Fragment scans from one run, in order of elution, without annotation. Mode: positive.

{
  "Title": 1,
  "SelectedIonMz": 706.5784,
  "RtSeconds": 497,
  "peaks": {"184.074": 5, "282.279": 100, "283.285": 21, "284.284": 2, "296.295": 5, "300.293": 1, "310.312": 10, "311.315": 3, "519.256": 1}
}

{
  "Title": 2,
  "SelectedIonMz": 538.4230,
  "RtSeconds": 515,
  "peaks": {"104.087": 6, "104.107": 88, "105.110": 10, "125.000": 30, "184.073": 83, "240.105": 5, "337.205": 7, "536.409": 5, "538.422": 100}
}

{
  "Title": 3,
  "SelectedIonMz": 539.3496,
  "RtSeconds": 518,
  "peaks": {"104.107": 19, "125.001": 4, "184.074": 18, "409.291": 10, "521.335": 3, "539.349": 100}
}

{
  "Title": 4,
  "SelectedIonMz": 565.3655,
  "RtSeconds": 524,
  "peaks": {"104.105": 3, "125.001": 3, "184.072": 5, "301.121": 3, "435.302": 6, "565.364": 100}
}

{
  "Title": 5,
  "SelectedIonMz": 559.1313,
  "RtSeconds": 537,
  "peaks": {"223.064": 13, "224.066": 8, "225.057": 11, "226.055": 4, "227.044": 4, "268.995": 2, "283.046": 2, "285.008": 6, "286.011": 3, "287.007": 7, "299.063": 5, "300.063": 10, "301.059": 11, "355.069": 6, "356.072": 6, "357.069": 16, "358.067": 4, "359.061": 3, "360.030": 2, "373.097": 4, "517.328": 2, "559.131": 100}
}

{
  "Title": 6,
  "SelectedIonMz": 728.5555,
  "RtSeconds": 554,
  "peaks": {"184.075": 68, "185.074": 5, "282.284": 5, "308.295": 28, "310.309": 8, "337.274": 7, "339.289": 10, "341.301": 6, "367.317": 6, "419.255": 8, "447.285": 100, "448.288": 26, "449.289": 4, "591.570": 5, "728.550": 18}
}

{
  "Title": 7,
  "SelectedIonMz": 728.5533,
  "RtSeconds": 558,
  "peaks": {"184.074": 97, "308.294": 27, "310.309": 8, "336.329": 8, "337.276": 7, "338.272": 5, "339.288": 5, "341.308": 16, "367.321": 8, "392.293": 5, "419.259": 12, "420.253": 5, "433.271": 4, "447.284": 100, "448.290": 21, "728.562": 16}
}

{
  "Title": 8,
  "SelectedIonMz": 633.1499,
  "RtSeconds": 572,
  "peaks": {"73.047": 2, "149.046": 2, "167.056": 2, "208.206": 2, "223.064": 8, "224.066": 4, "225.059": 7, "226.055": 2, "227.041": 2, "281.050": 2, "283.050": 2, "285.008": 6, "286.010": 2, "287.009": 5, "288.013": 2, "297.082": 2, "299.064": 6, "300.064": 4, "301.061": 8, "302.063": 2, "355.070": 11, "356.071": 12, "357.068": 24, "358.068": 6, "359.034": 2, "359.064": 2, "360.027": 3, "361.025": 6, "371.100": 3, "372.101": 2, "373.100": 5, "374.103": 2, "431.079": 2, "474.478": 1, "492.473": 2, "633.150": 100}
}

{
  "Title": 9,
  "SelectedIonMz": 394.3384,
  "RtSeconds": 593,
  "peaks": {"82.066": 3, "86.097": 5, "125.001": 11, "184.074": 100, "185.077": 6, "236.239": 46, "237.240": 9, "250.256": 9, "264.269": 10, "368.388": 3}
}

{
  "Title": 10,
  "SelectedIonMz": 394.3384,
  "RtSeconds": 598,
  "peaks": {"86.097": 6, "125.002": 15, "184.074": 100, "185.079": 8, "236.238": 65, "237.241": 8, "250.253": 8, "251.254": 5, "264.272": 7, "368.383": 4}
}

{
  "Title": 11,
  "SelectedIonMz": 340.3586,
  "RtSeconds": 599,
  "peaks": {"86.098": 6, "88.076": 4, "98.986": 4, "125.000": 19, "135.120": 4, "184.074": 63, "185.077": 4, "208.207": 37, "209.211": 6, "236.239": 6, "264.269": 4, "338.344": 5, "340.360": 100}
}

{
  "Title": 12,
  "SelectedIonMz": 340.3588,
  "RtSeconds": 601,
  "peaks": {"86.099": 5, "88.076": 6, "125.001": 34, "184.074": 100, "185.079": 8, "208.207": 68, "209.211": 10, "236.237": 13, "340.359": 96}
}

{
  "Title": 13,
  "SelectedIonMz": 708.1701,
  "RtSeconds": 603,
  "peaks": {"184.074": 3, "223.064": 1, "225.046": 1, "282.280": 100, "283.284": 18, "284.284": 2, "287.006": 1, "296.296": 4, "300.063": 1, "301.062": 1, "310.311": 10, "311.315": 3, "356.071": 2, "357.068": 3, "358.068": 2, "361.027": 3, "708.168": 25}
}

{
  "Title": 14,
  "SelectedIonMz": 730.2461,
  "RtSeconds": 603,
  "peaks": {"120.971": 3, "125.001": 3, "184.074": 100, "185.080": 5, "282.284": 2, "307.299": 2, "308.295": 21, "309.297": 4, "310.313": 5, "336.325": 2, "337.275": 9, "338.280": 2, "339.295": 5, "341.307": 7, "367.324": 2, "392.287": 2, "419.257": 8, "433.271": 2, "447.286": 44, "448.287": 14, "449.289": 3, "727.466": 11, "727.974": 7, "728.478": 5, "728.557": 10}
}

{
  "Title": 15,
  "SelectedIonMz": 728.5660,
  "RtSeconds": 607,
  "peaks": {"121.106": 1, "184.074": 37, "185.077": 3, "247.243": 2, "252.269": 22, "253.275": 6, "264.269": 100, "265.274": 20, "266.277": 3, "282.281": 18, "283.282": 3, "284.262": 3, "307.296": 2, "308.295": 5, "310.307": 3, "336.328": 2, "337.273": 4, "338.279": 2, "339.291": 4, "340.294": 1, "341.306": 3, "367.323": 1, "419.253": 4, "447.285": 28, "448.291": 5, "449.288": 1, "518.496": 13, "519.497": 4, "530.494": 27, "531.496": 8, "532.507": 6, "533.507": 2, "548.501": 12, "549.508": 7, "710.553": 6, "711.565": 2}
}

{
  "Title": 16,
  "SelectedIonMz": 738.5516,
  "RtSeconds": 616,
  "peaks": {"86.097": 1, "125.000": 2, "184.074": 100, "185.077": 5, "502.328": 2, "738.550": 92}
}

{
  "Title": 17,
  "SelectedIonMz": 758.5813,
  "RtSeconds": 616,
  "peaks": {"125.001": 3, "135.121": 2, "184.074": 100, "185.078": 7, "186.078": 2, "307.299": 2, "334.311": 12, "335.310": 3, "336.333": 2, "367.323": 13, "368.323": 5, "395.357": 2, "467.414": 2, "617.513": 2, "617.577": 2, "618.528": 2, "756.490": 16, "756.992": 12}
}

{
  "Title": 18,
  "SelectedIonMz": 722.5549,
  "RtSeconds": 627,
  "peaks": {"184.071": 5, "296.297": 2, "310.314": 2, "337.273": 2, "722.555": 100}
}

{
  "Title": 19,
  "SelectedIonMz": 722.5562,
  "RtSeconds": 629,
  "peaks": {"184.074": 13, "310.309": 6, "337.273": 5, "447.285": 8, "722.553": 100}
}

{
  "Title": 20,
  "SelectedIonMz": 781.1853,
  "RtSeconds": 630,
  "peaks": {"149.049": 2, "167.058": 6, "184.075": 46, "185.078": 3, "186.079": 2, "223.067": 8, "224.064": 4, "225.044": 6, "226.046": 2, "281.052": 2, "285.012": 9, "286.013": 5, "287.009": 5, "297.081": 4, "299.063": 19, "300.066": 7, "301.060": 10, "302.065": 2, "355.071": 25, "356.071": 19, "357.071": 23, "358.070": 7, "359.029": 11, "360.030": 11, "361.029": 8, "362.032": 4, "371.104": 6, "372.104": 5, "373.098": 9, "374.088": 3, "429.089": 4, "430.088": 4, "431.089": 6, "432.093": 2, "446.122": 2, "781.188": 100}
}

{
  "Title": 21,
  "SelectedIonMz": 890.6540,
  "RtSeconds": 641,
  "peaks": {"184.073": 7, "208.206": 12, "236.235": 3, "252.269": 9, "264.269": 100, "265.272": 21, "266.273": 4, "267.007": 2, "282.279": 16, "283.283": 4, "284.003": 7, "285.000": 4, "322.025": 2, "518.531": 6, "530.531": 19, "531.535": 8, "532.542": 4, "533.543": 2, "548.541": 86, "549.545": 37, "550.549": 6, "604.609": 2, "710.592": 2, "872.643": 17, "873.646": 12, "874.657": 4, "886.756": 2}
}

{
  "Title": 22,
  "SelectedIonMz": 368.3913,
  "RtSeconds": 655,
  "peaks": {"88.076": 5, "368.389": 100}
}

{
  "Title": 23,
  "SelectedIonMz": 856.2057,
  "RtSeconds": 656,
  "peaks": {"149.047": 4, "167.057": 5, "169.053": 3, "184.074": 11, "223.064": 11, "224.066": 4, "225.042": 4, "225.060": 4, "227.039": 3, "239.095": 4, "285.009": 10, "286.011": 4, "287.005": 6, "297.081": 5, "299.064": 14, "300.062": 9, "301.060": 11, "342.021": 3, "355.070": 22, "356.071": 22, "357.068": 32, "358.071": 11, "359.030": 11, "360.030": 9, "361.025": 15, "371.102": 13, "372.104": 10, "373.099": 14, "374.097": 5, "416.040": 3, "429.087": 5, "430.093": 6, "431.082": 8, "432.089": 4, "447.118": 4, "856.206": 100}
}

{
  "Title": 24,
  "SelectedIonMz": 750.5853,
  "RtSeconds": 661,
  "peaks": {"125.002": 2, "184.074": 44, "185.081": 3, "747.534": 1, "748.620": 5, "750.586": 100}
}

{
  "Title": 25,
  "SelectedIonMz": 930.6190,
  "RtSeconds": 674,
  "peaks": {"87.047": 4, "157.122": 3, "195.091": 4, "417.246": 3, "591.382": 3, "592.368": 3, "649.415": 4, "759.649": 15, "760.647": 9, "875.705": 3, "928.654": 4, "930.619": 100}
}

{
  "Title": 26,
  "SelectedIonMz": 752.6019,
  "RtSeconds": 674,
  "peaks": {"184.074": 12, "447.290": 3, "749.621": 2, "750.531": 8, "752.602": 100}
}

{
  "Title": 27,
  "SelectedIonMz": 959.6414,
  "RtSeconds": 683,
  "peaks": {"117.094": 4, "417.244": 5, "475.285": 4, "533.327": 7, "649.416": 4, "823.537": 4, "959.638": 100}
}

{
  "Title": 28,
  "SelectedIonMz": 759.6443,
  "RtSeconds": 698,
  "peaks": {"115.938": 5, "236.237": 6, "264.267": 12, "453.400": 5, "481.427": 8, "756.494": 7, "759.647": 100}
}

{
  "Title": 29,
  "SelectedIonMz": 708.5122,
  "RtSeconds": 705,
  "peaks": {"282.278": 4, "283.278": 1, "383.140": 3, "439.205": 12, "440.210": 6, "495.268": 65, "496.269": 23, "497.278": 5, "551.208": 2, "551.330": 95, "552.333": 30, "553.331": 5, "554.341": 2, "607.283": 2, "607.393": 100, "608.394": 42, "609.394": 8, "610.405": 1, "663.455": 84, "664.457": 44, "665.459": 11, "666.463": 1, "687.475": 1, "705.458": 2, "706.463": 1, "708.506": 3}
}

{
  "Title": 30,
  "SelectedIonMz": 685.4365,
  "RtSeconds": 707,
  "peaks": {"685.436": 100}
}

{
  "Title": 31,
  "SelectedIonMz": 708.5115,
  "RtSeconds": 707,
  "peaks": {"282.279": 3, "383.141": 2, "439.206": 10, "440.212": 3, "495.267": 65, "496.269": 24, "497.272": 4, "551.248": 3, "551.329": 100, "552.333": 43, "553.334": 6, "554.334": 1, "607.393": 100, "608.396": 49, "609.398": 10, "610.393": 2, "663.454": 87, "664.389": 3, "664.457": 43, "665.461": 9, "666.455": 1, "705.460": 2, "705.803": 1, "708.513": 4}
}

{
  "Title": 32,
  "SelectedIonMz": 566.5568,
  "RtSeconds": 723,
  "peaks": {"196.207": 3, "208.206": 27, "209.209": 5, "226.221": 6, "236.237": 10, "237.241": 4, "252.267": 11, "253.279": 3, "264.270": 100, "265.274": 21, "282.283": 12, "284.291": 3, "292.300": 3, "548.542": 4, "549.550": 5, "563.374": 4, "564.379": 5}
}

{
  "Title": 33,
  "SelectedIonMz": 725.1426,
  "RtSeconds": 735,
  "peaks": {"447.287": 15, "475.298": 8, "481.303": 6, "533.315": 6, "685.438": 41, "686.442": 24, "687.446": 6, "706.490": 6, "709.485": 11, "710.146": 8, "725.147": 100}
}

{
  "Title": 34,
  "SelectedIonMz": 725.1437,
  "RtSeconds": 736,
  "peaks": {"447.285": 20, "475.295": 4, "481.311": 6, "510.332": 6, "591.369": 4, "649.415": 4, "685.441": 21, "686.443": 15, "687.448": 5, "709.476": 5, "709.814": 8, "710.151": 4, "725.147": 100}
}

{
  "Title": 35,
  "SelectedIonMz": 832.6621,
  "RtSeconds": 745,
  "peaks": {"184.074": 3, "832.663": 100}
}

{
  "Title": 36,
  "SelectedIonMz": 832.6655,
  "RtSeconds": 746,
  "peaks": {"184.076": 2, "830.653": 1, "832.665": 100}
}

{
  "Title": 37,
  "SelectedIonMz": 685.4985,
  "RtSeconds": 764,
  "peaks": {"617.513": 100, "618.514": 49, "619.515": 11, "683.438": 8}
}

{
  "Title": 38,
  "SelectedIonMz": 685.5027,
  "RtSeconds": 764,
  "peaks": {"90.979": 5, "339.288": 4, "617.514": 100, "618.522": 42, "619.524": 6, "683.448": 8}
}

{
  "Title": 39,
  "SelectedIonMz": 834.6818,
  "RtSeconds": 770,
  "peaks": {"834.680": 100}
}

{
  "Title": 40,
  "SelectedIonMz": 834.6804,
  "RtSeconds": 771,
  "peaks": {"834.680": 100}
}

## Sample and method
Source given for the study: food metagenome
Instrument: maXis
Study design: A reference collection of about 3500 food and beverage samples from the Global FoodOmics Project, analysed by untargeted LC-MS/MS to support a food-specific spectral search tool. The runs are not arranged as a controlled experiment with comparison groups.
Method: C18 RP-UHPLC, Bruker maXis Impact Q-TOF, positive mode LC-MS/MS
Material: food and beverage
Extract: ethanol
Project: Global Foodomics dataset 3500
